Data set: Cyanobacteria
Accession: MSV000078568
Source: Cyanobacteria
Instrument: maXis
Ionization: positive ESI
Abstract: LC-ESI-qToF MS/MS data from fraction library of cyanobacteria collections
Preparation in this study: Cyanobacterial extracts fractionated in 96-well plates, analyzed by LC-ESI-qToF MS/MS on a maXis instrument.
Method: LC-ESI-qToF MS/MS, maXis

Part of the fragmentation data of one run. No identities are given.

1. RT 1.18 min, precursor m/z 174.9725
- 91.056;9
- 97.994;31
- 107.000;100
- 116.005;97
- 117.002;8
- 119.993;8
- 125.013;7
- 129.060;9
- 137.001;51
- 138.002;13
- 146.007;80
- 147.004;24
- 156.956;11
- 174.970;12

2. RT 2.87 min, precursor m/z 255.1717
- 115.087;11
- 132.969;10
- 137.072;17
- 139.090;10
- 170.129;9
- 177.109;11
- 178.951;10
- 187.139;11
- 187.193;9
- 207.147;22
- 227.072;9
- 237.160;13
- 253.156;100
- 255.170;21

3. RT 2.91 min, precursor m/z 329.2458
- 64.045;8
- 153.065;6
- 162.091;9
- 181.135;10
- 196.062;9
- 214.117;7
- 218.116;7
- 221.098;6
- 228.186;7
- 248.115;8
- 282.149;6
- 297.222;6
- 311.205;6
- 329.242;100

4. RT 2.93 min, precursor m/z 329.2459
- 137.033;4
- 177.121;4
- 181.133;9
- 182.141;4
- 204.093;4
- 211.145;8
- 223.142;5
- 247.137;5
- 259.164;7
- 265.162;4
- 312.133;4
- 327.140;7
- 327.222;7
- 329.244;100

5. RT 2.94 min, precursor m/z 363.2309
- 105.068;13
- 134.027;8
- 153.068;15
- 208.984;9
- 215.121;14
- 216.125;13
- 226.077;10
- 245.137;8
- 255.099;10
- 275.133;22
- 301.212;9
- 331.155;9
- 361.240;12
- 363.227;100

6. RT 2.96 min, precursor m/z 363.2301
- 139.892;9
- 167.067;9
- 177.124;9
- 182.155;8
- 196.109;8
- 215.117;15
- 236.009;11
- 257.214;8
- 305.208;8
- 315.219;11
- 340.683;10
- 361.202;11
- 361.255;15
- 363.228;100

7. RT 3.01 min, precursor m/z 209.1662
- 94.062;10
- 119.153;10
- 122.059;16
- 125.036;10
- 130.122;37
- 137.070;13
- 139.087;16
- 154.143;10
- 164.068;10
- 166.964;10
- 181.052;11
- 202.085;12
- 207.149;32
- 209.164;100

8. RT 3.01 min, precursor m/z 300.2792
- 107.048;8
- 140.144;14
- 169.122;22
- 219.093;13
- 221.097;7
- 222.130;8
- 257.241;9
- 261.174;9
- 282.186;7
- 284.180;14
- 298.117;9
- 298.174;8
- 298.241;28
- 300.277;100

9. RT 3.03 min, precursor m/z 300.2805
- 100.111;12
- 105.067;10
- 140.140;11
- 169.126;14
- 185.116;9
- 189.098;8
- 219.097;13
- 220.101;21
- 275.192;12
- 282.177;13
- 298.045;8
- 298.181;10
- 298.234;33
- 300.276;100

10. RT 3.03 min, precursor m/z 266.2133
- 106.075;10
- 121.103;9
- 136.072;9
- 140.057;9
- 153.101;10
- 158.082;9
- 185.113;14
- 186.089;12
- 222.156;9
- 223.088;9
- 248.202;15
- 264.199;12
- 264.243;12
- 266.210;100

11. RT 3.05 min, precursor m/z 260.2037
- 105.072;4
- 106.068;4
- 162.127;4
- 181.123;4
- 188.036;8
- 216.173;23
- 219.099;48
- 220.102;6
- 237.108;5
- 240.160;4
- 242.190;19
- 243.191;5
- 258.203;15
- 260.200;100

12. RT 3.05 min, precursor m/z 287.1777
- 105.066;15
- 128.074;10
- 138.055;12
- 145.100;11
- 147.085;12
- 155.123;10
- 173.095;15
- 182.106;10
- 211.094;27
- 215.070;10
- 229.173;11
- 271.170;24
- 285.199;13
- 287.176;100

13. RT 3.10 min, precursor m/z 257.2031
- 105.070;22
- 124.034;7
- 136.116;7
- 186.114;10
- 187.144;12
- 188.115;7
- 197.091;8
- 219.102;9
- 224.100;9
- 242.193;11
- 255.157;11
- 255.184;11
- 255.208;8
- 257.200;100

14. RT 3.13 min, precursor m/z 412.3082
- 105.040;9
- 114.045;8
- 208.099;8
- 238.117;8
- 243.150;8
- 248.093;8
- 316.157;9
- 330.080;9
- 357.257;8
- 409.239;8
- 410.182;9
- 410.225;8
- 410.309;8
- 412.307;100

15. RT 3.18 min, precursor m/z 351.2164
- 105.066;12
- 157.102;10
- 162.020;10
- 191.149;9
- 203.111;10
- 204.039;10
- 204.139;11
- 233.119;9
- 324.180;13
- 333.233;10
- 341.701;10
- 349.197;41
- 349.255;11
- 351.212;100

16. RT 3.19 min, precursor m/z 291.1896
- 72.039;14
- 105.068;25
- 121.065;20
- 167.105;18
- 182.104;14
- 190.096;12
- 196.101;12
- 215.143;13
- 219.158;16
- 232.151;12
- 275.194;20
- 289.146;15
- 289.188;21
- 291.186;100

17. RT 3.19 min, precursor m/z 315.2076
- 105.071;23
- 162.982;11
- 183.115;13
- 226.140;12
- 227.993;13
- 232.093;16
- 237.108;45
- 251.163;13
- 272.166;13
- 299.199;12
- 313.119;28
- 313.168;39
- 313.285;14
- 315.205;100

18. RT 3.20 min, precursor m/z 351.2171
- 105.070;4
- 107.084;3
- 143.072;3
- 190.068;3
- 199.111;3
- 261.151;3
- 285.125;4
- 311.138;3
- 315.192;4
- 319.143;4
- 332.188;3
- 333.742;3
- 349.196;21
- 351.214;100

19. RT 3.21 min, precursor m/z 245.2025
- 105.075;9
- 107.083;8
- 124.109;12
- 155.838;9
- 156.029;11
- 156.142;9
- 175.135;9
- 191.072;9
- 218.160;9
- 223.071;9
- 226.176;19
- 243.149;21
- 243.182;17
- 245.200;100

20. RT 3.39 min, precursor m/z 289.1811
- 105.068;71
- 106.074;49
- 130.068;49
- 131.051;51
- 195.185;100
- 203.110;52
- 209.161;55
- 210.168;49
- 219.083;50
- 219.176;55
- 222.195;83
- 251.964;53
- 274.181;73
- 287.178;74

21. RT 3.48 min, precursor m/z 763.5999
- 147.115;8
- 149.131;5
- 150.134;5
- 293.208;6
- 317.248;5
- 655.531;5
- 673.544;5
- 691.543;8
- 709.557;7
- 727.570;11
- 728.573;10
- 745.581;26
- 746.591;16
- 763.593;100

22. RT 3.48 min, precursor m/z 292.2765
- 105.067;9
- 117.068;9
- 139.123;17
- 145.102;8
- 152.115;15
- 170.166;8
- 181.988;8
- 195.107;8
- 195.188;10
- 222.195;31
- 266.222;9
- 267.288;12
- 275.202;11
- 292.274;100

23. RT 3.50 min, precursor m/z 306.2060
- 139.121;9
- 153.018;9
- 171.108;10
- 184.137;8
- 227.183;11
- 229.087;9
- 247.130;13
- 257.130;11
- 273.186;11
- 289.180;21
- 291.196;17
- 304.156;10
- 304.187;28
- 306.204;100

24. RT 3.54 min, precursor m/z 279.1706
- 111.080;7
- 112.111;8
- 127.110;7
- 132.992;7
- 155.989;8
- 163.111;7
- 203.104;100
- 204.106;11
- 207.098;7
- 220.031;7
- 220.897;7
- 221.111;16
- 240.200;8
- 261.084;7

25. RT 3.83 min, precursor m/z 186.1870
- 63.072;4
- 99.067;3
- 116.106;17
- 117.108;3
- 121.064;3
- 121.099;3
- 122.010;3
- 142.979;4
- 143.102;3
- 148.003;3
- 165.039;3
- 167.987;3
- 170.109;4
- 186.186;100

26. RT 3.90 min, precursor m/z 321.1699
- 137.060;8
- 162.177;6
- 162.972;14
- 245.077;70
- 246.078;14
- 249.110;8
- 263.137;6
- 275.195;8
- 281.106;6
- 287.158;6
- 290.229;7
- 303.229;12
- 319.218;7
- 321.166;100

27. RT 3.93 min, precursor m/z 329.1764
- 135.119;58
- 163.108;54
- 180.998;58
- 184.015;57
- 243.106;60
- 245.077;72
- 264.052;62
- 275.197;100
- 286.282;57
- 295.204;55
- 309.149;60
- 309.210;55
- 311.207;55
- 314.206;67

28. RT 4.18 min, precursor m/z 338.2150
- 136.072;8
- 158.114;8
- 168.136;7
- 182.157;7
- 197.077;8
- 202.156;8
- 261.142;8
- 263.160;7
- 274.215;15
- 298.039;10
- 319.719;10
- 326.175;8
- 336.228;13
- 338.213;100

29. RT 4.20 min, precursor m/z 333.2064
- 121.101;3
- 135.082;3
- 161.131;3
- 164.944;3
- 180.140;4
- 184.037;3
- 215.771;3
- 217.118;3
- 220.930;3
- 278.055;3
- 299.205;3
- 331.187;7
- 331.225;3
- 333.204;100

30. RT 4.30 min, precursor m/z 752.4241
- 278.038;8
- 338.214;100
- 339.213;42
- 417.282;7
- 436.254;9
- 437.190;90
- 437.285;9
- 438.198;35
- 438.268;9
- 441.220;12
- 489.248;9
- 708.323;8
- 748.455;13
- 750.512;8
